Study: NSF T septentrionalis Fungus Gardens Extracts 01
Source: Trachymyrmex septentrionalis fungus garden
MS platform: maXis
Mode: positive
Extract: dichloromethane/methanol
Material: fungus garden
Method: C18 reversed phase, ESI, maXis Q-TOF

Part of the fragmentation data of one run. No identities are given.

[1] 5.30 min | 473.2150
184.1165 = 15,
199.0802 = 12,
200.0599 = 16,
209.1187 = 13,
219.0614 = 100,
220.0586 = 17,
243.1344 = 11,
265.1039 = 18,
269.2035 = 12,
337.0067 = 14,
341.1289 = 13,
369.3166 = 12,
409.3024 = 12,
473.2107 = 51

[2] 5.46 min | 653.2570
181.0861 = 68,
191.0727 = 45,
193.0870 = 100,
209.0804 = 49,
210.0831 = 29,
269.0980 = 18,
300.1286 = 17,
324.1390 = 18,
421.2137 = 18,
537.2868 = 20,
613.2524 = 17,
623.0365 = 19,
651.2795 = 17,
651.4037 = 21

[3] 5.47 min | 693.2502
177.0538 = 16,
181.1107 = 9,
193.0863 = 28,
203.0684 = 21,
209.0798 = 44,
210.0838 = 27,
216.0774 = 55,
232.0675 = 15,
247.0575 = 38,
409.1309 = 16,
424.1466 = 100,
425.1503 = 16,
425.1796 = 24,
484.1681 = 18

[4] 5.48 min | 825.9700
249.1455 = 11,
335.0546 = 12,
371.0396 = 10,
430.1640 = 11,
495.2993 = 12,
521.1263 = 11,
573.2638 = 10,
575.2620 = 11,
591.1503 = 12,
616.1223 = 14,
705.3268 = 11,
822.0160 = 18,
823.4518 = 21,
825.9742 = 100

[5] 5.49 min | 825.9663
215.1774 = 9,
227.1067 = 9,
263.0857 = 9,
270.1415 = 10,
384.1902 = 14,
417.1710 = 9,
438.1662 = 15,
469.2529 = 9,
492.1599 = 11,
533.1635 = 12,
599.1671 = 10,
662.1962 = 13,
823.0065 = 9,
825.9683 = 100

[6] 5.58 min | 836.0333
195.0800 = 20,
287.0489 = 19,
288.0071 = 20,
307.2137 = 17,
316.1282 = 20,
335.1660 = 22,
335.2136 = 21,
347.2061 = 16,
364.2132 = 19,
435.1210 = 22,
801.4482 = 17,
808.0009 = 100,
826.2959 = 20,
836.0432 = 69

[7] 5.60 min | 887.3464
193.0873 = 18,
201.0509 = 100,
202.0581 = 19,
216.0741 = 73,
235.1476 = 8,
395.1420 = 37,
396.1444 = 9,
399.2614 = 8,
415.0676 = 8,
455.1677 = 53,
456.1697 = 9,
469.5516 = 9,
514.2921 = 10,
843.9824 = 15

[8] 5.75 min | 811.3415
195.0720 = 6,
216.0759 = 50,
217.0811 = 22,
229.1257 = 7,
231.0648 = 9,
234.0901 = 6,
333.1274 = 5,
409.1672 = 9,
425.1564 = 100,
426.1645 = 27,
427.1758 = 10,
474.2889 = 5,
573.2443 = 6,
781.4263 = 5

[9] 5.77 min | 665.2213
191.0681 = 30,
193.0824 = 100,
194.0931 = 19,
201.1282 = 18,
216.0755 = 48,
217.0799 = 25,
247.0548 = 32,
248.0646 = 33,
399.2424 = 17,
401.1221 = 20,
402.1701 = 36,
403.1669 = 28,
425.1523 = 33,
456.1337 = 21

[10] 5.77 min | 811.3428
178.0646 = 17,
197.0858 = 19,
216.0742 = 41,
295.1263 = 21,
310.1161 = 15,
425.1565 = 100,
426.1622 = 42,
429.1872 = 18,
458.1477 = 19,
475.1351 = 18,
483.6722 = 15,
522.2202 = 18,
561.3203 = 17,
640.3599 = 15

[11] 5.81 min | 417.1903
177.0583 = 4,
178.1024 = 5,
179.0702 = 9,
180.0709 = 3,
181.0863 = 37,
194.0935 = 24,
195.0977 = 5,
209.0793 = 8,
209.1176 = 100,
210.1200 = 13

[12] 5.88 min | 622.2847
204.0711 = 13,
209.1145 = 13,
240.1714 = 21,
287.1361 = 15,
378.2316 = 13,
382.1905 = 14,
398.1536 = 19,
437.1961 = 14,
502.2346 = 82,
503.2384 = 27,
516.0267 = 14,
562.2644 = 100,
563.2726 = 23,
622.2888 = 100
